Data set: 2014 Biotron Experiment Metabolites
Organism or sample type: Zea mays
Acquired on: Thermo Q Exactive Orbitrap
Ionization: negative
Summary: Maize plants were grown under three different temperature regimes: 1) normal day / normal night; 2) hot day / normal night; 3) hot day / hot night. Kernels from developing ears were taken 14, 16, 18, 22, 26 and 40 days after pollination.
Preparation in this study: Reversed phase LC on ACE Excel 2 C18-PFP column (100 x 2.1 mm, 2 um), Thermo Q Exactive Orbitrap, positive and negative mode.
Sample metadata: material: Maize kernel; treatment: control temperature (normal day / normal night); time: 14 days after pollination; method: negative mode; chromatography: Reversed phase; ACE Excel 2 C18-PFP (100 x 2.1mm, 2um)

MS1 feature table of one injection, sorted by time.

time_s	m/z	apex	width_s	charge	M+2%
477	215.0923	4.7e4	5	-	-
477	136.8631	1.4e5	70	-	-
477	327.0594	1.3e5	4	1	-
477	373.0653	9.6e4	5	1	-
477	452.9222	5.9e4	17	-	-
478	159.0660	3.0e5	6	1	-
478	398.1087	3.0e5	5	1	-
478	488.0780	5.3e4	5	1	-
478	676.2086	4.4e4	6	-	-
478	466.0958	2.3e5	5	1	-
478	420.0919	2.0e5	5	1	-
478	190.0509	6.3e4	5	-	-
478	227.1288	4.6e4	4	-	-
478	388.0803	6.4e4	5	-	-
478	295.0720	6.3e4	5	1	-
478	181.0481	5.8e4	5	-	-
480	301.0749	7.1e4	5	1	-
480	89.0240	2.2e5	17	1	-
480	403.9912	9.0e4	5	-	-
481	296.0154	4.2e5	5	1	-
481	289.9983	1.9e5	5	1	-
481	435.0809	1.8e5	3	-	-
481	364.0025	1.8e5	5	1	-
481	162.0559	1.7e5	4	-	-
481	359.1708	1.4e5	5	1	-
481	242.0222	1.4e5	4	1	27
481	336.0031	1.4e5	5	1	-
481	357.9849	1.3e5	4	-	-
481	413.0984	1.3e5	3	1	-
481	304.0228	1.1e5	3	1	-
481	228.0278	8.1e4	4	-	-
481	120.9964	7.6e4	5	-	-
481	457.0617	7.5e4	3	1	-
481	431.9903	5.7e4	5	-	-
481	373.9573	5.0e4	5	-	-
481	264.0041	1.7e5	5	1	34
481	410.0074	1.4e5	5	1	-
481	305.9705	1.1e5	4	1	-
481	331.9913	7.9e4	5	-	-
481	160.0404	6.1e4	7	-	-
481	90.9937	4.7e4	29	-	-
481	425.9732	4.6e4	5	-	-
481	326.0043	1.0e5	5	-	-
481	471.9779	4.4e4	5	-	-
482	235.9259	6.5e4	118	-	-
482	137.0243	3.7e5	5	1	-
482	431.1912	1.2e5	5	1	-
483	96.9597	2.0e5	20	-	-
483	154.9282	5.1e4	14	-	-
484	128.9596	1.1e5	19	-	-
484	389.0851	1.1e5	6	1	-
484	416.0744	8.5e4	5	1	-
485	353.0876	5.0e4	5	-	-
485	264.9343	4.2e4	24	-	-
485	157.0503	3.7e5	5	1	-
485	226.9272	9.7e4	14	-	-
485	225.0380	4.4e4	4	-	-
485	186.9295	4.4e4	13	-	-
485	131.0714	4.3e5	4	1	-
485	112.9724	6.3e4	19	-	-
486	319.0928	5.6e4	5	-	-
486	84.9902	4.4e4	15	-	-
486	227.1289	1.6e5	4	1	-
486	425.0623	5.5e4	3	-	-
486	329.0872	5.5e4	4	-	-
486	525.0598	5.0e4	3	-	-
487	457.0729	2.6e5	3	1	-
487	327.1085	2.5e5	8	1	-
487	199.0584	1.0e5	5	-	-
487	193.0497	8.1e4	4	-	-
487	130.9836	8.0e4	55	-	-
487	497.0623	6.4e4	4	-	-
487	395.0953	5.3e4	4	-	-
487	322.9139	4.9e4	13	-	-
487	519.0426	4.5e4	3	-	-
487	164.9474	9.2e4	15	-	-
487	369.0825	9.2e4	5	1	-
487	315.0541	7.2e4	5	-	-
488	836.2625	2.0e5	3	1	16
488	204.9563	1.1e5	124	-	-
488	483.1475	5.2e4	4	-	-
488	165.0192	2.5e5	17	-	-
488	531.1471	1.3e5	4	-	-
488	718.1194	1.2e5	5	1	-
488	634.1162	1.2e5	5	-	-
488	598.1161	8.6e4	5	1	28
488	640.1035	7.7e4	6	1	32
488	532.1208	7.3e4	3	-	-
488	558.1206	6.2e4	4	-	-
488	600.2293	6.0e4	2	-	-
488	675.2046	4.5e4	3	-	-
489	566.1288	3.3e5	4	1	-
489	230.9558	1.4e5	40	-	-
489	323.1247	6.6e4	4	-	-
489	246.9364	4.7e4	16	-	-
489	415.1602	3.2e5	5	1	3
489	644.1153	2.7e5	4	1	7
489	572.1138	2.2e5	5	1	35
489	568.0755	1.2e5	5	1	-
489	983.3159	7.7e4	3	1	-
